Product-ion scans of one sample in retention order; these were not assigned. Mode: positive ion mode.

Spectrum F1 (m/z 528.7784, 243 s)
strong (>30%): 211.140 216.984 321.046 330.103 358.973 381.211 432.931 433.112 436.700 457.708 458.211 487.260 513.289 519.762 526.780

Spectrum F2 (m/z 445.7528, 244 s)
strong (>30%): 430.332 445.747
medium (5-30%): 271.142 398.343 428.320 431.335
weak (<5%): 219.102 273.219 288.158 291.196 309.910 333.213 342.829 382.719 399.354

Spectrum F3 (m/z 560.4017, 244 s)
strong (>30%): 560.395
weak (<5%): 166.062 268.921 291.150 304.165 466.805 511.216 523.240

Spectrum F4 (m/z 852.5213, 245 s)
strong (>30%): 852.509
weak (<5%): 229.151 287.051 622.026 735.316 736.327 850.502

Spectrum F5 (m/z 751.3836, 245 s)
strong (>30%): 129.054 213.124 217.132 353.183 749.358
medium (5-30%): 450.240 453.206 458.299 508.661 556.949 643.998

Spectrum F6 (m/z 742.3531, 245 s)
strong (>30%): 180.103 301.154 317.112
medium (5-30%): 86.097 122.060 180.075 225.158 270.181 302.085 302.164 303.171 343.161 344.166 355.273 358.200 359.203 442.196 443.209 452.162 545.198 577.498 737.741
weak (<5%): 304.168 696.963

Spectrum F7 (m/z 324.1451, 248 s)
strong (>30%): 109.046 262.103
medium (5-30%): 110.054 116.050 124.078 125.082 166.066 209.073 221.064 222.066 223.073 234.073 235.076 236.086 238.070 242.091 243.106 246.072 247.078 248.082 263.108 280.110 307.166
weak (<5%): 84.081 122.060 130.065 227.070 250.108

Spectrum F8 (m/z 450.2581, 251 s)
strong (>30%): 128.071 430.331
medium (5-30%): 107.086 110.069 211.133 293.211 431.335
weak (<5%): 69.071 83.049 100.077 122.028 123.079 139.107 140.107 155.105 156.076 156.101 157.100 159.116 161.131 165.125 223.134 273.223 275.208 404.295 432.289 432.337 444.867

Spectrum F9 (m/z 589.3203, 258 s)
strong (>30%): 343.166 464.214 589.319
medium (5-30%): 86.095 89.062 159.117 208.067 235.992 275.080 344.174 346.189 360.206 390.180 403.183 404.202 418.213 419.217 462.166 462.201 463.206 465.180 465.218 466.209 470.293 471.297 474.261 492.281 587.279

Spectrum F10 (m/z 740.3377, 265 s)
strong (>30%): 494.193 740.331
medium (5-30%): 273.160 301.154 327.099 434.166 450.174 452.180 495.192 496.207 541.210 543.222 545.237 600.935 616.244 617.264 618.250 618.288 722.322 738.315
weak (<5%): 217.113 299.137 393.135 448.226 453.188 470.737 599.253 615.240

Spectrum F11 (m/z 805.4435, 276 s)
strong (>30%): 805.434
weak (<5%): 561.318 622.026 705.746

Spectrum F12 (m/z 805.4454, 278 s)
strong (>30%): 805.437
medium (5-30%): 567.199
weak (<5%): 365.150

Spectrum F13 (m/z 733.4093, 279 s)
strong (>30%): 355.264 373.274
medium (5-30%): 163.060 356.268 374.278
weak (<5%): 245.151 337.252 357.272 375.281 391.284

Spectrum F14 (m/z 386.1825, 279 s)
strong (>30%): 200.044 261.028 279.038 321.049 355.262
medium (5-30%): 81.071 107.086 145.102 158.996 161.135 187.147 201.008 213.163 215.176 274.187 287.143 291.040 298.126 304.125 305.156 337.251 356.268 357.276 368.163 371.261 377.173 384.268 386.177

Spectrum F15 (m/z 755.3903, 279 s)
strong (>30%): 755.382
weak (<5%): 91.040 133.085 164.064 177.114 301.115 355.263 356.268 373.273 377.184 386.181 407.348 475.989 729.935 752.356

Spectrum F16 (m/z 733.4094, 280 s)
strong (>30%): 355.264 373.275
medium (5-30%): 163.060 356.267 374.276
weak (<5%): 145.050 213.166 245.153 319.245 337.255 357.269 375.278

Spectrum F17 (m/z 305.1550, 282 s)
strong (>30%): 98.976 158.997
medium (5-30%): 79.056 91.054 93.070 105.070 107.087 119.086 131.085 145.101 149.131 159.116 159.999 173.131 177.006 189.007 199.151 213.163 219.021 224.126 233.096 245.128 247.171 261.186 265.112 269.107 287.135 305.156

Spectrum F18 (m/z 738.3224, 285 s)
strong (>30%): 269.132 273.160 448.148 449.156 450.163 452.180 541.205 614.241 720.308 735.382 736.296
medium (5-30%): 133.087 231.157 328.107 418.280 430.135 447.140 542.212 543.211 561.216 596.258 613.235 615.240 622.021 644.014 653.807 690.947 727.360

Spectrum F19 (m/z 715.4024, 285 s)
strong (>30%): 355.264 373.275 391.286
medium (5-30%): 145.048 163.061 337.256 338.257 356.267 374.277 392.288
weak (<5%): 117.092 124.080 127.040 133.087 147.123 166.088 204.096 267.164 275.201 375.278 391.218 402.283 417.274 418.279 433.260 550.698 589.274 696.336

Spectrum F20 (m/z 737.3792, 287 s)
strong (>30%): 737.374
medium (5-30%): 133.087 356.270 417.201 541.206 609.302 614.250 622.029 644.010 735.374
weak (<5%): 84.080 355.261 448.149 610.165 631.268

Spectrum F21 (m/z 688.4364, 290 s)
strong (>30%): 401.278
medium (5-30%): 398.342 399.342 402.281
weak (<5%): 124.088 244.110 403.283 615.341 622.018

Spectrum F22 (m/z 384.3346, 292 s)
strong (>30%): 72.081 348.289
medium (5-30%): 67.055 79.056 81.071 83.085 85.031 91.055 93.070 95.085 105.070 107.088 109.101 119.087 120.081 121.100 126.093 133.101 135.115 147.121 163.149 232.123 235.147 278.250 330.285 349.289 351.229 365.314

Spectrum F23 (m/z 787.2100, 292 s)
strong (>30%): 133.085 177.113 379.296
medium (5-30%): 73.065 87.045 89.059 124.080 155.099 166.090 168.106 188.102 199.128 210.118 221.141 232.134 243.154 254.139 279.820 287.169 365.324 377.292 379.244 380.297 383.326 401.277 405.307 406.313 760.759

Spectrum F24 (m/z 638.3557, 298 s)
strong (>30%): 89.060 124.082 133.085 144.077 166.092 177.112 188.103 210.117 221.137 412.285
medium (5-30%): 80.054 87.042 102.068 117.092 207.786 232.130 235.793 254.143 265.147 301.154 309.190 331.227 393.207 509.265 510.282 635.187 635.346 635.518

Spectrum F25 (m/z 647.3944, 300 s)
strong (>30%): 89.060 124.081 133.086 144.077 166.090 177.112
medium (5-30%): 80.055 87.045 102.068 122.063 143.069 146.093 155.099 168.107 175.096 178.115 188.103 190.122 199.124 210.116 221.137 232.129 235.793 254.142 265.159 525.286 644.009 645.391

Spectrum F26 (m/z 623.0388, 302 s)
strong (>30%): 540.007 623.032
medium (5-30%): 331.955 393.971 413.978 415.972 455.990 475.996 477.989 541.008 558.016
weak (<5%): 89.059 133.086 289.944 351.961 373.966 457.985 602.021

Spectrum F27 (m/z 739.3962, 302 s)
strong (>30%): 739.390
medium (5-30%): 89.064 177.114 189.120 222.804 244.083 575.256
weak (<5%): 405.192 644.011

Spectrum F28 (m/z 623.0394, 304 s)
strong (>30%): 477.988 540.007 623.032
medium (5-30%): 89.059 289.945 331.954 351.957 393.971 413.978 415.974 455.988 457.987 475.996 541.008 558.017
weak (<5%): 188.104

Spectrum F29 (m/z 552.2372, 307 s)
strong (>30%): 357.280 395.228 413.238 431.245 493.193 494.197 511.202 529.214
medium (5-30%): 89.060 107.085 135.115 161.134 163.148 175.150 193.119 201.164 215.179 257.229 358.282 396.230 414.241 432.256 449.257 495.196 512.205 513.199 530.214
weak (<5%): 331.058

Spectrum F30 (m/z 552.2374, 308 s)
strong (>30%): 357.276 395.225 413.238 414.240 431.247 493.194 494.199 511.203 529.214
medium (5-30%): 73.029 149.134 163.150 175.145 195.139 201.159 243.210 269.110 349.059 358.280 396.237 432.249 450.261 475.190 495.190 497.197 512.204 513.210 530.215

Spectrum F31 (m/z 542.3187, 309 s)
strong (>30%): 227.147 317.226 335.239 336.242 353.248
medium (5-30%): 95.086 121.102 136.038 145.100 154.050 157.102 159.119 161.131 199.109 199.150 211.149 218.081 223.146 236.095 243.138 253.159 354.253 371.258 380.185 488.286 506.289 507.283 524.301

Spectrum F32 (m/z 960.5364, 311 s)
strong (>30%): 163.061 423.362 441.373 442.376
medium (5-30%): 141.019 145.050 159.031 203.183 215.180 219.176 247.208 321.084 405.351 424.368 425.373 552.335 581.382 599.395 600.399 617.406 635.419
weak (<5%): 189.162 195.177 303.069 339.092 340.096 383.329 601.403

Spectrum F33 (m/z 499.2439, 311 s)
strong (>30%): 453.260 454.267
medium (5-30%): 109.103 195.123 279.054 355.263 356.269 373.272 417.239 423.081 428.777 430.271 431.289 435.078 445.234 451.239 452.244 455.255 456.254 461.251 465.260 470.223 471.276 472.285 497.087 497.231 497.272 499.240

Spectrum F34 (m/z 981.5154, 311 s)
strong (>30%): 981.502
medium (5-30%): 571.210 571.243 574.277 575.329 576.279 795.392 935.474 939.483
weak (<5%): 355.276 553.149

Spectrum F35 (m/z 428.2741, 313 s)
strong (>30%): 355.263
medium (5-30%): 356.266 373.274
weak (<5%): 147.118 159.117 213.164 245.154 247.169 261.185 319.241 337.254 357.270 374.278 411.221

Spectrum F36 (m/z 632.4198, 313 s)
strong (>30%): 355.263 373.274
medium (5-30%): 89.060 124.080 133.086 146.096 177.111 188.103 356.269 374.277 410.259 410.761 428.269 428.768 431.279 437.269 447.242 465.253 623.411
weak (<5%): 80.056 155.102 166.090 391.287 419.257 419.762 437.771 466.252 632.420

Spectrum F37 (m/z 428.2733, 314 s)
strong (>30%): 355.263
medium (5-30%): 337.255 356.267 373.276
weak (<5%): 135.116 147.115 159.117 199.150 213.164 223.148 245.156 246.159 247.168 316.162 319.239 357.270 411.218

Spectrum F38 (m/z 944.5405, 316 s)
strong (>30%): 423.363 441.374
medium (5-30%): 129.054 141.019 147.066 159.028 163.061 203.180 217.196 221.190 247.206 305.087 309.119 315.269 383.331 405.354 424.365 442.377 599.394 600.399 617.404
weak (<5%): 85.029 177.039 207.174 219.175 287.080 323.099 443.383

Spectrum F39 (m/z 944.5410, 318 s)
strong (>30%): 423.362 424.367 441.374
medium (5-30%): 129.055 141.018 147.066 159.029 163.061 177.039 189.163 191.181 203.178 287.079 305.084 309.118 405.351 406.355 442.376 599.398 600.404 617.401
weak (<5%): 133.092 177.164 205.162 217.196 229.195 323.099 383.334

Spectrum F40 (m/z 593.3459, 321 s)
strong (>30%): 180.104 303.171 343.167
medium (5-30%): 89.060 102.066 124.075 133.085 177.109 181.104 185.077 236.973 267.004 301.154 329.260 344.170 468.250 469.269 503.172 507.220 515.147 569.644

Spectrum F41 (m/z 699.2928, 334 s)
strong (>30%): 699.283
medium (5-30%): 89.059 124.080 215.178 562.262 563.260
weak (<5%): 133.084 177.115 381.236 569.295 696.365 697.357

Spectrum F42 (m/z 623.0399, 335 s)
strong (>30%): 477.988 540.007 558.019 623.033
medium (5-30%): 289.943 331.952 351.958 373.965 393.972 413.975 415.977 455.988 457.985 475.995 478.988 541.014
weak (<5%): 395.969

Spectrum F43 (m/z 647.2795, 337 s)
strong (>30%): 299.141
medium (5-30%): 93.070 115.037 229.096 299.100 300.141 301.115 313.149 327.135 329.148 413.168 441.163 442.173 443.182
weak (<5%): 113.061 233.097 284.109 301.154 321.144 331.132 444.170 453.253 486.594 515.239

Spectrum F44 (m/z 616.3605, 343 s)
strong (>30%): 477.990 540.008
medium (5-30%): 153.056 155.065 241.192 260.038 309.955 331.956 332.071 393.968 413.977 455.990 476.012 495.212 511.295 558.015 559.257 566.349

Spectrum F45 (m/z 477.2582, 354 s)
strong (>30%): 431.247 449.258
medium (5-30%): 395.226 413.237 414.241 432.250 450.261 467.268 468.271
weak (<5%): 357.281 396.229 433.254 451.267

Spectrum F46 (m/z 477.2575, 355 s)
strong (>30%): 431.248 449.258
medium (5-30%): 395.226 413.237 414.244 432.248 450.262 467.267
weak (<5%): 357.276 396.230 433.253 451.266 468.273

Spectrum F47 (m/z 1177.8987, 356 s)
strong (>30%): 357.282 358.285
medium (5-30%): 375.291 393.302 394.303 749.578 767.580 785.598 786.609 787.603
weak (<5%): 357.335 376.290 578.153 750.588 852.522

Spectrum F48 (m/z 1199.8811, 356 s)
strong (>30%): 415.284
medium (5-30%): 416.283 433.291 434.282 807.566 808.583 809.587

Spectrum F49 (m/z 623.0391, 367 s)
strong (>30%): 477.989 540.005 623.033
medium (5-30%): 142.939 289.942 291.938 331.954 351.959 393.970 413.975 415.975 455.987 475.994 478.987 541.009 558.014
weak (<5%): 353.963 457.983

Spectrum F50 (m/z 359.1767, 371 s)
strong (>30%): 95.085 131.002 156.036 228.057 278.145 293.054 311.065 337.202
medium (5-30%): 67.055 81.070 97.028 98.977 109.101 147.031 149.013 158.998 167.022 177.009 191.022 201.007 203.022 217.038 219.021 219.050 233.034 237.065 319.196 350.169

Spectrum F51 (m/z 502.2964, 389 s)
strong (>30%): 195.004
medium (5-30%): 104.107 105.111 146.001 151.011 184.073 186.078 308.295 314.277 456.242 457.225 499.385

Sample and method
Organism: Homo sapiens
Mass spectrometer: maXis
Preparation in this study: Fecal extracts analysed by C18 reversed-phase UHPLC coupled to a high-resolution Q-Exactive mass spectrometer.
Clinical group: ulcerative colitis
Material: feces
Project: IBD Severity Part 2 Human Samples
